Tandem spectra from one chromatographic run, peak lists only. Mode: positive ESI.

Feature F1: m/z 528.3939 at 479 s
intense [30-100%]	104.1072	184.0737
moderate [10-30%]	511.3920
faint [0-10%]	101.8995	161.1333	161.1459	188.9687	227.9329	236.7387	284.1112	289.1224	381.9909	390.1148	444.8325	465.4054	467.9576	477.1208

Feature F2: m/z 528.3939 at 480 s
intense [30-100%]	184.0348	510.4478
moderate [10-30%]	511.4377
faint [0-10%]	125.0504	509.7250

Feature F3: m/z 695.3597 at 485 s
intense [30-100%]	184.0699	613.3743
moderate [10-30%]	362.9718	411.4076	437.7663	441.4309	506.4369	531.3384	537.2592	547.5405	634.4762	635.4355	677.5176
faint [0-10%]	283.2430	291.3182	329.3289	344.3556	357.2814	358.3018	379.2563	439.3026	467.3421	477.0975	499.4596	503.3304	535.5118	549.3535	551.5110	593.6822	595.5357	605.7133	607.5867	623.6378	626.6006	637.5538	676.6891

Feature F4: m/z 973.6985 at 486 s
intense [30-100%]	487.3123
moderate [10-30%]	346.3456	469.3661
faint [0-10%]	426.5063	488.4266	912.6629

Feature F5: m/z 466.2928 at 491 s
intense [30-100%]	346.3144	448.2713
moderate [10-30%]	368.3587	449.2987
faint [0-10%]	120.9005	194.9827	219.2116	257.2986	281.1587	283.2103	284.1149	386.3664

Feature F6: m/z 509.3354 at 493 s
intense [30-100%]	448.3640	466.3931
moderate [10-30%]	491.4034
faint [0-10%]	184.1195	386.4236	447.3845	453.3720	465.4382

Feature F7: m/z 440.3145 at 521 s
intense [30-100%]	422.3624
moderate [10-30%]	397.2628	421.3499
faint [0-10%]	285.3425	379.2892	396.1037	423.4254

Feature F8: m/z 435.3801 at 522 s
intense [30-100%]	351.3292	375.2354	377.3039	417.4899
moderate [10-30%]	111.1529	127.1717	141.1210	166.1482	189.0833	239.1878	250.2687	309.2591	317.1582	333.6640	353.2977	381.4652	390.4127	391.4141	394.2331	399.2817	407.2436	416.8429
faint [0-10%]	128.1452	133.1065	177.1698	178.0719	219.2605	279.1689	295.2142	298.3617	301.2305	320.9226	367.0106	400.3011	401.3718	418.4531

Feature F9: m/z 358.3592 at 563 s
intense [30-100%]	268.2763	340.4017
moderate [10-30%]	88.0904	106.1382	145.1132	300.2251
faint [0-10%]	229.9408	301.3381	312.3557

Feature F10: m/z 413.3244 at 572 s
intense [30-100%]	413.3243
faint [0-10%]	228.1043

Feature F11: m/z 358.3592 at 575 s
intense [30-100%]	145.0518	240.2443	339.3639	340.3434
moderate [10-30%]	146.0824	226.2104	227.2222	241.2835	296.3238	297.3211
faint [0-10%]	102.0823	132.1261	147.1179	175.0972	251.1967	314.2618	325.3090	326.3901

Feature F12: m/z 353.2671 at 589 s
intense [30-100%]	353.2671
faint [0-10%]	128.9536

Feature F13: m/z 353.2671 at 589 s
intense [30-100%]	292.2880	307.2350	335.3647
moderate [10-30%]	111.0715	141.1522	151.0929	193.2175	205.1087	222.1337	235.0568	265.3033	270.9512	287.8924	310.3792	317.3620	318.3323	334.3766
faint [0-10%]	103.1367	109.1129	127.0887	128.9952	135.0166	137.0042	165.2098	171.1973	173.1223	178.0677	181.1605	220.1409	221.1566	223.1916	247.0188	263.1654	285.1883	309.3038	324.3791

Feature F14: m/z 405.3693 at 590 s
intense [30-100%]	135.0572	195.1851	273.2402	323.1939	331.2798	345.1898	368.7106	369.3921	387.0743	387.6744
moderate [10-30%]	89.0887	149.1674	187.2265	197.0897	229.1701	243.2126	262.1944	275.0895	279.0339	286.3020	288.0156	289.0140	295.1677	304.1578	319.9477	320.8758	334.8529	343.3575	361.0660
faint [0-10%]	85.1083	100.0877	122.1049	158.1007	256.0027	360.1730	375.4433

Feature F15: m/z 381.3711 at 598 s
intense [30-100%]	111.1490	128.9533	301.0192	317.9578	371.1099

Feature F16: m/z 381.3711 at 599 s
intense [30-100%]	363.3398	364.3484
moderate [10-30%]	321.2082	345.3777
faint [0-10%]	94.9065	102.0430	126.0992	189.1800	209.2354	222.9464	244.8355	268.2686	269.2653	279.1898	283.2557	293.2126	295.1506	296.9245	299.1250	305.3399	306.3370	307.2335	312.9184	322.2451	323.2076	324.1389	325.3366	335.2771	349.2356

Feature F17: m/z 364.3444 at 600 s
intense [30-100%]	272.3224	290.3196	346.3579
moderate [10-30%]	254.3059	345.3694
faint [0-10%]	103.0799	121.1009	135.1447	149.0235	252.2684	253.3005

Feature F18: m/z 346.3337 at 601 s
intense [30-100%]	97.1067	109.1344	121.1279	122.1637	123.1519	135.0966	149.1468	272.9647
moderate [10-30%]	86.1220	110.1428	112.1325	137.1103	138.1838	150.1729	153.1308	154.1573	157.2068	171.2077	173.2170

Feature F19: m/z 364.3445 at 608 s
intense [30-100%]	272.2913	290.3149	346.3312
moderate [10-30%]	254.2810	345.3403
faint [0-10%]	103.0936	138.1716	144.1478	149.1564	150.0614	158.9829	248.1522	253.2751	273.3247	291.1377	347.0955

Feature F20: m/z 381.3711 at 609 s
intense [30-100%]	100.1158	164.8620	168.1178	189.0467	223.1494	232.1278	324.3406	331.7285

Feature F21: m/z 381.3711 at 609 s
intense [30-100%]	363.3851	364.3698
moderate [10-30%]	299.3178	307.2846	309.2990	321.2623
faint [0-10%]	103.1023	114.9003	136.1313	145.0955	164.1888	171.1767	175.1925	205.0994	211.2631	213.2296	221.2601	229.1409	235.2719	237.2663	239.2099	243.2447	251.3163	267.3297	275.1879	293.2867	296.0938	303.3231	322.0582	325.3449	326.3827	337.3644

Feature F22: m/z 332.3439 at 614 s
intense [30-100%]	274.1431	314.3125	315.2414
moderate [10-30%]	106.0452	108.0095	212.1752	256.0442	259.1862	269.2701	273.3026
faint [0-10%]	84.0593	91.0917	176.0368	215.2075	247.0610	250.2007	264.0699	272.1913	282.2069	285.2713	288.2213	295.3370

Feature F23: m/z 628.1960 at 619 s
intense [30-100%]	321.1747	371.2076	415.3447	510.3533	568.1779	609.7805	610.8810	611.6547
moderate [10-30%]	155.0220	207.0692	280.0822	283.3449	345.4079	355.1701	396.2944	423.4496	431.4045	444.6964	455.2798	468.3721	498.4508	522.6224	542.7368	543.3395	545.6230	570.4469	582.2966	592.1019	593.6592	596.6667	600.5657	609.1733
faint [0-10%]	341.2230	347.2504	441.4347	523.5969

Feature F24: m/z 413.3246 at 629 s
intense [30-100%]	313.3261	355.1305	395.3848
moderate [10-30%]	87.0135	125.1314	147.1841	223.2177	255.2778	257.2424	269.2291	270.2369	271.3184	297.3231	301.2170	311.3160	337.3991	345.0860	353.4141	356.2956	371.1810
faint [0-10%]	123.0658	157.1422	183.0461	213.2408	247.2317	260.8479	281.2546	286.7522	316.9587	326.6712	327.9757	338.3731	347.8655	354.1892	383.2591	394.2352

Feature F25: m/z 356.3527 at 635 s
intense [30-100%]	102.0061	191.0854	216.1624	337.3692	339.2962
moderate [10-30%]	88.1222	106.0047

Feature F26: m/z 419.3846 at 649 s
intense [30-100%]	293.3112	366.7123	401.2972	410.9793
moderate [10-30%]	85.1060	127.1609	165.1844	171.1979	195.2076	275.2893	337.2928	338.4117	359.1417	361.0400	363.2421
faint [0-10%]	119.1397	123.0617	163.1277	166.0493	167.0817	205.1066	223.2328	233.7936	256.1350	271.2461	273.3422	334.0196	343.8118	345.3592	350.3526	356.6881	375.0403	377.1523	383.4058	401.9293	403.3839

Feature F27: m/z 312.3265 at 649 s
intense [30-100%]	312.3270
moderate [10-30%]	311.2944	312.3637
faint [0-10%]	312.2736	312.2983

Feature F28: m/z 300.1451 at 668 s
intense [30-100%]	300.1448
faint [0-10%]	146.8222	156.0225	193.9016	268.2654

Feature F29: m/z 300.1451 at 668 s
intense [30-100%]	268.2962	282.3150
moderate [10-30%]	169.1277	199.2458	200.1802	239.2144	264.3289
faint [0-10%]	148.1059	159.1635	167.9705	203.1328	224.7523	244.2619	272.3190	273.3098	281.1763

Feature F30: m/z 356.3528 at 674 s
intense [30-100%]	88.0442	106.1471	356.3560
moderate [10-30%]	177.1696	312.3261
faint [0-10%]	175.1243	255.2068	339.1838

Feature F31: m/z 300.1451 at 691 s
intense [30-100%]	300.1450
faint [0-10%]	101.0078	146.8127	152.1243	157.9871	225.0788	234.1845	258.9857	268.2634	269.2661

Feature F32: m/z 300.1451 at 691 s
intense [30-100%]	226.2531	282.3280	283.1633
moderate [10-30%]	199.1704	259.1816
faint [0-10%]	102.0995	122.1591	236.1913	241.0276	254.2396

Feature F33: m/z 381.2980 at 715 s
intense [30-100%]	380.3506	381.2977
moderate [10-30%]	381.3522
faint [0-10%]	380.3866	380.4237	381.3868

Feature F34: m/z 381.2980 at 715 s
intense [30-100%]	362.3783	363.3950
moderate [10-30%]	240.3046	267.2934	307.2972	332.3248	343.3210	352.1858
faint [0-10%]	181.2161	183.1887	187.1281	203.2039	252.1839	263.0806	269.3149	289.2373	293.3283	299.1271	320.9568	336.9974

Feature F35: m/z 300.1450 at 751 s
intense [30-100%]	212.2596	282.3484
moderate [10-30%]	182.1850	226.2040	240.1678	243.1896	244.2773	258.2961
faint [0-10%]	148.8666	184.1829

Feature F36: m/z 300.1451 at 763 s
intense [30-100%]	300.1453
faint [0-10%]	122.9853	263.2771	268.2654	269.2700	282.2448

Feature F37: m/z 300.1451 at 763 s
intense [30-100%]	268.2374	283.3304
moderate [10-30%]	256.2651
faint [0-10%]	81.0828	142.9971	215.0111	218.2124	242.1934	243.2881	263.2621	265.2682	281.2654

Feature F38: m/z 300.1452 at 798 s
intense [30-100%]	85.1119	226.2124	282.3417	283.2366
moderate [10-30%]	215.1685	257.7828
faint [0-10%]	113.1322	128.9548	239.2265	265.1235	273.2350

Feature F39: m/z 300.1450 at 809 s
intense [30-100%]	282.3217	283.3387
moderate [10-30%]	197.0036	240.9511	273.2875
faint [0-10%]	98.9561	199.1003	212.1379	237.2649	242.1237	244.2174	253.0901	258.0004	264.2416

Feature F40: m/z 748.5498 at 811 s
intense [30-100%]	184.0340	476.4166	494.3662	504.5742	522.4258
moderate [10-30%]	730.5482
faint [0-10%]	262.2103	364.7536	394.1181	436.2372	477.2466	484.5239	492.8695	495.3886	496.4576	523.3688	548.4495	565.6519	589.9890	607.7157	613.5227	628.5864	647.7692	666.5460	688.2573	690.8535	691.4808	704.1272	707.0980	708.0121

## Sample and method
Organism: Homo sapiens
Acquired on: LTQ Orbitrap Velos
Sample: time: 48 h; treatment: viral protein N plasmid; strain: HEK293T; material: cells
Project: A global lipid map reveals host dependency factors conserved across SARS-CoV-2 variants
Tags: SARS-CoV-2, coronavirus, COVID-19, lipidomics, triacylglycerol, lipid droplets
